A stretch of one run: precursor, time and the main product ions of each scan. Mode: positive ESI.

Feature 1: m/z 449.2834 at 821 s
107.015(4%)
118.083(3%)
119.006(4%)
133.081(3%)
156.036(4%)
156.955(3%)
156.983(2%)
158.964(3%)
163.101(3%)
169.046(4%)
172.041(3%)
177.113(4%)
185.987(3%)
190.050(3%)
195.118(3%)
206.929(3%)
239.150(3%)
244.107(3%)
251.089(4%)
310.226(3%)
336.201(3%)
336.229(2%)
381.296(100%)
381.355(3%)
382.301(18%)
382.352(5%)
383.347(2%)
385.198(3%)
386.932(2%)
392.805(3%)
408.226(3%)
426.237(3%)
444.255(3%)
445.371(2%)
447.247(3%)
447.341(5%)

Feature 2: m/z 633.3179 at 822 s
97.062(2%)
112.047(1%)
119.083(47%)
119.109(1%)
120.088(16%)
129.050(2%)
136.083(1%)
158.071(1%)
158.964(4%)
171.116(2%)
174.057(1%)
185.044(1%)
201.132(2%)
220.135(1%)
226.951(11%)
230.129(2%)
241.088(1%)
255.085(1%)
263.126(1%)
293.161(2%)
294.933(3%)
295.161(1%)
318.236(2%)
369.240(2%)
436.396(1%)
451.271(1%)
462.228(2%)
550.323(1%)
579.318(2%)
580.314(2%)
601.299(2%)
603.299(1%)
612.344(3%)
613.347(3%)
631.468(2%)
633.322(100%)

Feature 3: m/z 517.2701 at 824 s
95.083(3%)
106.948(3%)
112.084(4%)
135.114(2%)
141.113(11%)
144.080(3%)
151.094(3%)
157.083(28%)
158.964(40%)
159.099(6%)
163.906(2%)
165.977(3%)
174.936(4%)
211.969(8%)
226.954(7%)
238.927(2%)
240.139(2%)
242.929(2%)
243.939(5%)
273.242(4%)
327.255(4%)
328.207(3%)
341.192(2%)
379.355(3%)
381.296(100%)
381.331(6%)
382.301(24%)
383.306(4%)
385.237(2%)
403.193(3%)
428.301(3%)
450.833(3%)
513.375(9%)
514.375(8%)
515.372(3%)
515.393(3%)

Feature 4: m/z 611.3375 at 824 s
101.058(21%)
105.067(16%)
119.084(69%)
120.988(23%)
132.985(18%)
133.083(100%)
135.078(26%)
155.106(17%)
183.175(32%)
184.891(20%)
195.121(34%)
202.043(21%)
216.925(17%)
239.141(23%)
253.103(18%)
255.138(19%)
272.907(19%)
283.264(42%)
309.170(18%)
329.236(27%)
369.226(28%)
371.225(20%)
377.173(19%)
415.246(28%)
415.267(18%)
417.221(18%)
419.229(21%)
463.307(20%)
464.307(25%)
471.176(20%)
473.176(18%)
492.802(27%)
515.198(34%)
544.206(30%)
609.338(61%)
609.395(20%)

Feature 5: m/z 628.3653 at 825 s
115.072(19%)
119.083(74%)
120.982(18%)
129.986(99%)
133.086(34%)
140.065(53%)
147.096(18%)
159.084(18%)
177.096(17%)
201.865(19%)
216.924(44%)
226.952(56%)
239.161(17%)
244.924(18%)
245.223(18%)
263.125(26%)
269.262(20%)
269.909(19%)
277.222(18%)
293.212(16%)
294.939(29%)
379.324(23%)
381.298(31%)
385.219(16%)
405.055(17%)
515.199(29%)
549.327(17%)
559.358(21%)
560.359(19%)
579.299(20%)
593.378(17%)
624.647(19%)
625.302(100%)
625.348(49%)
625.636(26%)
626.313(40%)

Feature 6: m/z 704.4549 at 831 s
111.042(1%)
119.084(38%)
120.087(12%)
121.090(3%)
129.054(2%)
135.079(3%)
158.964(3%)
226.951(13%)
362.927(4%)
419.182(2%)
430.914(3%)
563.502(2%)
683.478(4%)
684.483(1%)
704.457(100%)

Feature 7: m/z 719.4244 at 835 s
119.083(1%)
158.965(2%)
226.950(6%)
228.956(1%)
242.924(1%)
243.942(1%)
311.927(1%)
362.928(1%)
497.282(1%)
577.520(5%)
578.523(1%)
717.427(1%)
719.428(100%)

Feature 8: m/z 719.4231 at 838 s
95.085(1%)
119.083(1%)
158.964(1%)
226.952(4%)
242.926(1%)
243.941(1%)
379.915(1%)
430.914(1%)
497.275(1%)
498.280(1%)
577.517(4%)
578.517(1%)
579.523(1%)
719.427(100%)

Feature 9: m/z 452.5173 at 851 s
106.947(1%)
133.086(1%)
135.114(1%)
158.961(1%)
161.024(1%)
172.203(1%)
179.026(1%)
184.206(4%)
184.884(1%)
185.209(1%)
189.015(1%)
199.226(1%)
200.864(1%)
239.147(1%)
249.918(1%)
252.876(1%)
292.235(1%)
301.141(1%)
310.130(1%)
310.341(1%)
311.348(1%)
312.362(9%)
312.831(1%)
313.366(2%)
317.909(1%)
319.152(1%)
381.300(1%)
382.297(1%)
383.300(1%)
413.265(11%)
414.265(2%)
449.200(1%)
449.367(1%)
450.201(1%)
452.518(100%)

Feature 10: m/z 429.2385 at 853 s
95.083(3%)
133.083(3%)
144.078(2%)
158.964(100%)
159.965(3%)
161.131(2%)
175.954(2%)
184.888(2%)
187.056(2%)
203.911(2%)
226.951(90%)
226.977(5%)
227.954(5%)
241.193(2%)
311.293(5%)

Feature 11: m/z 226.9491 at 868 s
96.935(21%)
97.942(43%)
98.940(14%)
99.006(21%)
99.074(19%)
108.937(29%)
108.959(14%)
109.001(25%)
110.095(13%)
114.091(40%)
114.945(38%)
116.971(22%)
117.976(24%)
118.059(20%)
119.071(20%)
126.950(20%)
126.964(57%)
127.975(30%)
129.970(13%)
137.963(100%)
139.988(18%)
141.934(68%)
143.074(17%)
158.962(41%)
159.945(31%)
165.057(15%)
177.956(19%)
184.063(17%)
184.088(15%)
186.103(17%)
191.000(17%)
200.091(20%)
208.204(16%)
223.225(19%)
224.238(31%)
225.238(24%)

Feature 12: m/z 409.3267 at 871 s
95.082(1%)
96.086(2%)
97.096(1%)
98.102(2%)
100.111(1%)
101.114(1%)
109.063(1%)
109.096(1%)
122.103(1%)
123.114(2%)
126.136(1%)
127.155(1%)
133.086(3%)
134.086(1%)
135.089(1%)
147.110(1%)
166.090(1%)
184.211(1%)
190.085(1%)
195.122(5%)
257.269(1%)
278.205(1%)
296.302(2%)
319.133(1%)
331.197(1%)
355.296(1%)
370.339(3%)
371.339(2%)
388.354(1%)
405.175(2%)
405.329(2%)
407.179(1%)
407.227(4%)
407.263(1%)
407.320(2%)
409.328(100%)

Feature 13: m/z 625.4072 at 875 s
119.084(100%)
120.087(9%)
129.053(2%)
129.987(4%)
133.064(7%)
133.084(3%)
216.922(5%)
226.952(13%)
265.962(3%)
355.070(3%)
383.141(4%)
439.202(22%)
440.207(3%)
441.206(2%)
495.265(46%)
496.269(12%)
497.268(2%)
551.328(33%)
552.331(14%)
553.335(2%)
607.392(35%)
608.394(10%)
609.396(3%)

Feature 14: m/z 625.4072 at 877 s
95.047(3%)
103.073(4%)
119.084(100%)
120.086(4%)
129.988(5%)
133.064(4%)
133.086(9%)
148.935(3%)
158.964(11%)
177.091(10%)
197.977(6%)
216.922(13%)
218.919(6%)
226.952(42%)
265.960(7%)
266.962(3%)
270.979(4%)
312.299(3%)
320.862(3%)
352.900(9%)
362.924(3%)
383.139(7%)
405.835(3%)
415.250(4%)
439.205(23%)
440.204(13%)
495.266(65%)
496.268(21%)
522.525(3%)
551.327(53%)
552.333(17%)
607.388(48%)
608.396(24%)
609.401(6%)
621.352(5%)
623.349(3%)

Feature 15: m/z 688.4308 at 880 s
119.084(100%)
120.087(10%)
133.064(3%)
133.085(4%)
135.080(2%)
158.963(3%)
226.951(11%)
265.961(3%)
430.917(2%)
549.487(14%)
550.488(5%)
671.407(10%)
672.411(3%)
673.410(3%)
685.434(4%)

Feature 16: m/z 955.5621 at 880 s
112.086(4%)
129.987(4%)
141.113(10%)
158.964(27%)
197.974(6%)
226.951(100%)
227.955(4%)
242.924(4%)
259.916(4%)
265.962(28%)
270.978(5%)
294.945(7%)
300.892(4%)
320.862(8%)
321.863(4%)
352.899(9%)
362.924(12%)
388.852(7%)
401.929(5%)
430.914(20%)
447.903(7%)
456.834(4%)
486.915(7%)
498.084(4%)
498.902(18%)
515.895(5%)
566.886(10%)
567.885(4%)
591.494(12%)
679.779(4%)
702.864(6%)
712.893(4%)
734.467(4%)
754.703(5%)
822.136(4%)
953.555(4%)

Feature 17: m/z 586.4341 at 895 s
133.085(4%)
141.113(7%)
158.964(7%)
226.951(14%)
242.927(6%)
243.939(7%)
282.162(3%)
283.263(30%)
284.266(2%)
306.126(5%)
313.276(4%)
324.210(3%)
362.190(13%)
363.191(3%)
418.249(38%)
419.252(9%)
420.257(2%)
474.313(100%)
475.314(23%)
476.316(5%)
530.374(68%)
531.377(24%)
532.382(4%)
583.331(4%)
586.437(54%)

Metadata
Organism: Xenorhabdus
MS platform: impact
Preparation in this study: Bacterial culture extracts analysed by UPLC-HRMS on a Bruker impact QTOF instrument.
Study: Xenorhabdus Photorhabdus GoetheUni
Tags: Xenorhabdus, Photorhabus
